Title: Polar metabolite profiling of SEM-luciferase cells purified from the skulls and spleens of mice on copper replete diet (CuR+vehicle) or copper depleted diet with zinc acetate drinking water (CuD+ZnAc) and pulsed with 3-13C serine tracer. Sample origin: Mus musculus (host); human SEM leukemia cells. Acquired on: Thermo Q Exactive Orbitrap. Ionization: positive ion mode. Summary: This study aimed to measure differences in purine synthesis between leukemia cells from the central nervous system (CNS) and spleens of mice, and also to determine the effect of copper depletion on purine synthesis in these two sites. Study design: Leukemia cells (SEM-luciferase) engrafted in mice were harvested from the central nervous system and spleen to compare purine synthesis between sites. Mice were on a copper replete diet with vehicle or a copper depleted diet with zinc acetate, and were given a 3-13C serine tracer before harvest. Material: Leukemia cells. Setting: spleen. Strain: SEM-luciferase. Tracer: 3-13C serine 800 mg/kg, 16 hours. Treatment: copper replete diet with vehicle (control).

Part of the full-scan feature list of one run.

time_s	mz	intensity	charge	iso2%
697	556.104	1.2e5	-	-
697	269.203	1.1e5	-	-
698	245.071	1.0e6	-	-
698	215.079	6.2e5	-	-
698	844.722	2.0e5	-	-
698	142.938	2.0e5	-	-
698	196.060	1.5e5	-	-
698	285.060	1.5e5	-	-
698	143.081	1.3e5	-	-
698	207.016	1.1e5	-	-
699	308.079	7.6e5	-	-
699	112.075	1.0e5	-	-
701	465.953	2.7e5	-	-
701	723.896	1.8e5	-	-
701	245.053	1.6e5	-	-
701	277.022	1.3e5	-	-
702	621.909	5.2e5	-	-
702	766.749	2.1e5	-	-
702	328.029	1.9e5	-	-
702	375.204	1.8e5	-	-
702	442.074	1.6e5	-	-
702	830.477	1.4e5	-	-
702	844.890	1.3e5	-	-
702	188.115	1.2e5	-	-
702	246.074	1.1e5	-	-
702	150.058	1.1e5	-	-
703	384.058	7.3e5	-	-
703	259.014	3.7e5	-	-
703	712.043	3.4e5	-	-
703	324.203	1.1e5	-	-
704	710.903	4.4e5	1	-
704	712.330	3.0e5	-	-
704	119.085	2.3e5	-	-
704	416.964	2.2e5	-	-
704	336.994	2.2e5	-	-
704	352.071	1.9e5	-	-
704	528.907	1.9e5	-	-
704	844.222	1.8e5	-	-
704	723.754	1.6e5	-	-
704	261.061	1.4e5	-	-
704	335.047	1.4e5	-	-
704	289.971	1.3e5	-	-
704	601.986	1.0e5	-	-
705	297.045	1.4e6	1	14
705	317.037	9.6e5	-	-
705	152.056	8.2e5	-	-
705	465.984	7.9e5	1	-
705	274.033	3.8e5	-	-
705	236.994	1.9e5	-	-
705	165.018	1.0e5	-	-
706	404.987	8.3e5	-	-
706	256.024	8.0e5	1	13
706	164.066	7.7e5	-	-
706	625.961	4.8e5	-	-
706	528.891	3.0e5	-	-
706	618.416	2.3e5	-	-
706	330.993	1.8e5	-	-
706	309.154	1.3e5	-	-
706	109.101	1.2e5	-	-
706	577.379	1.2e5	-	-
706	426.966	1.1e5	-	-
708	698.939	1.3e6	1	18
708	565.948	9.7e5	1	13
708	524.922	9.0e5	1	-
708	123.040	7.8e5	-	-
708	927.973	4.8e5	1	-
708	985.948	4.8e5	-	-
708	990.892	4.7e5	1	-
708	315.055	4.7e5	-	-
708	712.473	4.4e5	-	-
708	617.789	4.3e5	-	-
708	604.888	3.3e5	-	-
708	968.920	3.2e5	-	-
708	437.067	3.0e5	-	-
708	407.008	2.7e5	-	-
708	210.059	2.4e5	-	-
708	545.994	1.8e5	-	-
708	949.949	1.8e5	-	-
708	585.016	1.5e5	-	-
708	541.948	1.4e5	-	-
708	166.064	1.4e5	-	-
708	170.081	1.3e5	-	-
708	208.168	1.3e5	-	-
708	113.034	1.2e5	-	-
708	708.455	1.1e5	-	-
708	782.537	1.0e5	-	-
709	97.028	6.8e5	-	-
709	97.026	4.9e5	-	-
709	86.060	2.4e5	-	-
709	372.929	2.2e5	-	-
709	587.933	1.1e5	-	-
710	406.075	2.1e5	-	-
710	103.086	1.7e5	-	-
710	227.063	1.3e5	-	-
710	318.040	1.2e5	-	-
710	326.994	1.0e5	-	-
711	176.994	4.0e5	-	-
711	522.898	2.8e5	-	-
711	569.920	2.3e5	-	-
711	830.892	2.1e5	-	-
711	269.021	1.9e5	-	-
711	454.998	1.7e5	-	-
712	243.020	1.1e6	-	-
712	180.086	8.6e5	-	-
712	422.013	7.6e5	-	-
712	711.901	2.7e5	-	-
712	325.029	2.5e5	-	-
712	617.663	2.1e5	-	-
712	824.941	2.0e5	-	-
712	422.070	1.7e5	-	-
712	420.296	1.3e5	-	-
712	474.962	1.3e5	-	-
712	705.763	1.2e5	-	-
712	295.142	1.2e5	-	-
712	186.148	1.2e5	-	-
712	138.049	1.1e5	-	-
712	247.082	1.1e5	-	-
713	269.092	1.1e6	-	-
713	215.014	9.7e5	-	-
713	225.013	7.0e5	-	-
713	309.997	6.9e5	-	-
713	292.972	5.3e5	-	-
713	127.038	3.9e5	-	-
713	153.040	3.4e5	-	-
713	750.903	2.6e5	-	-
713	829.227	2.2e5	-	-
713	367.036	1.6e5	-	-
713	207.003	1.6e5	-	-
713	848.988	1.5e5	-	-
713	341.990	1.3e5	-	-
713	417.947	1.3e5	-	-
713	267.962	1.3e5	-	-
713	267.188	1.2e5	-	-
713	752.483	1.1e5	-	-
714	387.012	2.6e5	-	-
714	213.014	1.9e5	-	-
714	345.034	1.9e5	-	-
714	823.396	1.8e5	-	-
714	98.984	1.7e5	-	-
716	168.989	1.6e5	-	-
716	154.086	1.0e5	-	-
717	827.891	1.3e6	1	-
717	378.047	1.0e6	1	-
717	366.034	6.8e5	-	-
717	706.193	4.2e5	-	-
717	712.187	3.2e5	-	-
717	362.027	3.1e5	-	-
717	766.747	2.3e5	-	-
717	357.026	1.9e5	-	-
717	706.623	1.8e5	-	-
717	184.081	1.6e5	-	-
717	310.099	1.5e5	-	-
717	184.066	1.4e5	-	-
717	230.171	1.1e5	-	-
718	606.050	1.5e6	1	8
718	383.003	4.9e5	-	-
718	362.969	4.3e5	-	-
718	264.064	3.7e5	-	-
718	214.226	3.5e5	-	-
718	396.373	2.8e5	-	-
718	285.085	2.3e5	-	-
718	628.033	1.4e5	-	-
718	269.203	1.4e5	-	-
718	358.013	1.4e5	-	-
718	831.722	1.3e5	-	-
718	292.057	1.3e5	-	-
718	154.044	1.3e5	-	-
718	353.308	1.2e5	-	-
718	181.990	1.2e5	-	-
719	304.012	1.3e5	-	-
720	322.979	1.3e6	1	-
720	256.221	1.1e5	-	-
721	206.053	3.8e5	-	-
721	298.176	3.7e5	-	-
721	356.059	2.0e5	-	-
721	184.066	1.4e5	-	-
721	398.974	1.2e5	-	-
723	288.939	3.2e5	-	-
723	364.186	2.3e5	-	-
723	245.228	1.9e5	-	-
723	266.043	1.8e5	-	-
724	176.139	5.9e5	-	-
724	243.959	3.8e5	-	-
724	823.564	3.2e5	-	-
724	823.732	2.6e5	-	-
724	830.390	2.2e5	3	-
724	283.983	1.8e5	-	-
724	284.982	1.3e5	-	-
724	249.018	1.2e5	-	-
724	147.112	1.2e5	-	-
724	188.127	1.1e5	-	-
725	262.043	1.5e6	-	-
725	830.557	2.5e5	2	-
725	823.899	2.0e5	-	-
725	234.072	1.5e5	-	-
725	228.228	1.1e5	-	-
725	216.193	1.1e5	-	-
725	177.086	1.1e5	-	-
725	150.058	1.1e5	-	-
726	242.170	1.3e5	-	-
